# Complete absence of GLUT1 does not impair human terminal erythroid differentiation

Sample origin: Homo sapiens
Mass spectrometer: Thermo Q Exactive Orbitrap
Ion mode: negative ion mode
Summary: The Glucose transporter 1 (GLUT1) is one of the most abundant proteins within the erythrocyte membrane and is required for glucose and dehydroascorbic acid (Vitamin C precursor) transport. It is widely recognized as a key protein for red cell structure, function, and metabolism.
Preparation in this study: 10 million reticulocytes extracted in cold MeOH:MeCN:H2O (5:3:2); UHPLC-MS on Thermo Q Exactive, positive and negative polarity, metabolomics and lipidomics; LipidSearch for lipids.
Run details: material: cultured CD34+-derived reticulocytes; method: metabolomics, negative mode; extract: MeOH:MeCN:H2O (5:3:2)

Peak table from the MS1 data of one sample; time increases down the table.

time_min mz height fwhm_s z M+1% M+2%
1.36 177.9849 2.9e3 4 - - -
1.36 90.0082 2.9e3 5 - - -
1.36 240.0637 2.1e3 7 - - -
1.36 82.0282 2.0e3 10 - - -
1.36 203.9900 2.0e3 16 - - -
1.36 304.9641 1.9e3 9 - - -
1.36 671.0998 1.8e3 2 - - -
1.36 449.0429 1.7e3 8 - - -
1.36 508.1219 1.7e3 12 - - -
1.36 130.0496 1.6e3 12 - - -
1.36 91.0285 1.4e3 4 - - -
1.38 237.8708 2.8e3 31 - - -
1.38 181.0708 2.4e3 36 - - -
1.38 203.0223 1.7e3 9 - - -
1.38 125.0342 1.6e3 20 - - -
1.38 178.8874 1.5e3 12 - - -
1.39 162.9590 8.9e3 36 - - -
1.39 204.9699 7.0e3 45 - - -
1.39 158.8920 5.9e3 40 - - -
1.39 132.9803 5.8e3 3 - - -
1.39 186.1126 5.7e3 3 - - -
1.39 156.9199 5.5e3 23 - - -
1.39 194.8761 3.5e3 18 - - -
1.39 238.8697 3.3e3 28 - - -
1.39 270.9424 3.1e3 14 - - -
1.39 178.9020 3.0e3 7 - - -
1.39 152.8854 2.7e3 13 - - -
1.39 241.2169 2.6e3 13 - - -
1.39 198.8964 2.1e3 15 - - -
1.39 140.9848 2.0e3 6 - - -
1.39 184.0475 1.9e3 8 - - -
1.39 96.9747 1.8e3 27 - - -
1.39 302.8641 1.7e3 6 - - -
1.39 281.1076 1.5e3 8 - - -
1.39 145.0313 1.5e3 7 - - -
1.39 165.0182 1.4e3 7 - - -
1.40 93.0330 3.8e3 10 - - -
1.40 236.8870 2.0e3 30 - - -
1.40 131.0336 1.9e3 6 - - -
1.40 305.1973 1.7e3 11 - - -
1.41 184.9491 1.8e3 7 - - -
1.41 91.0273 1.6e3 24 - - -
1.41 250.1445 1.5e3 14 - - -
1.42 135.8934 1.1e4 30 - - -
1.42 160.8915 9.7e3 54 - - -
1.42 138.0183 9.7e3 34 - - -
1.42 132.9220 4.4e3 22 - - -
1.42 655.1591 3.3e3 25 - - -
1.42 116.9628 3.3e3 5 - - -
1.42 118.0396 2.7e3 21 - - -
1.42 667.1412 2.3e3 15 - - -
1.42 99.0184 2.2e3 8 - - -
1.42 92.0238 2.2e3 41 - - -
1.42 120.9224 1.5e3 4 - - -
1.43 102.9553 1.7e4 13 - - -
1.43 156.8937 9.4e3 54 - - -
1.43 224.0317 2.2e3 9 - - -
1.43 684.1731 1.8e3 18 - - -
1.43 186.0632 1.6e3 14 - - -
1.43 196.8941 1.6e3 11 - - -
1.43 103.9187 1.5e3 6 - - -
1.44 640.1282 2.4e3 19 - - -
1.44 123.0549 2.0e3 14 - - -
1.44 125.0230 2.0e3 15 - - -
1.45 74.9919 2.6e3 7 - - -
1.45 166.9740 2.0e3 13 - - -
1.45 168.9097 1.7e3 18 - - -
1.45 125.0594 1.6e3 5 - - -
1.45 222.9147 1.5e3 8 - - -
1.45 146.9373 1.3e4 6 - - -
1.45 87.0436 1.7e3 11 - - -
1.45 178.9716 1.5e3 3 - - -
1.46 190.9275 1.2e4 8 - - -
1.46 118.9648 9.2e3 39 - - -
1.46 134.9717 5.4e3 15 - - -
1.46 116.9630 3.6e3 13 - - -
1.46 166.9093 2.5e3 9 - - -
1.46 152.0340 1.6e3 7 - - -
1.47 84.9891 2.8e4 3 - - -
1.47 218.9591 9.6e3 4 - - -
1.47 143.9143 8.5e3 18 - - -
1.47 232.9748 5.6e3 9 - - -
1.47 118.9423 3.6e3 7 - - -
1.47 730.1787 2.7e3 28 - - -
1.47 226.9311 2.2e3 7 - - -
1.47 148.9531 2.0e3 4 - - -
1.47 132.8665 1.9e3 8 - - -
1.47 156.9420 1.8e3 8 - - -
1.47 656.1604 1.6e3 10 - - -
1.47 150.9243 1.6e3 4 - - -
1.48 106.9422 3.5e3 5 - - -
1.48 242.8725 2.4e3 24 - - -
1.48 96.9753 2.1e3 21 - - -
1.48 268.9420 1.8e3 8 - - -
1.48 213.0550 1.6e3 10 - - -
1.48 132.9580 1.6e3 14 - - -
1.48 108.9003 1.6e3 4 - - -
1.48 162.8380 1.6e3 5 - - -
1.48 246.8976 1.5e3 5 - - -
1.49 160.9531 1.8e4 8 - - -
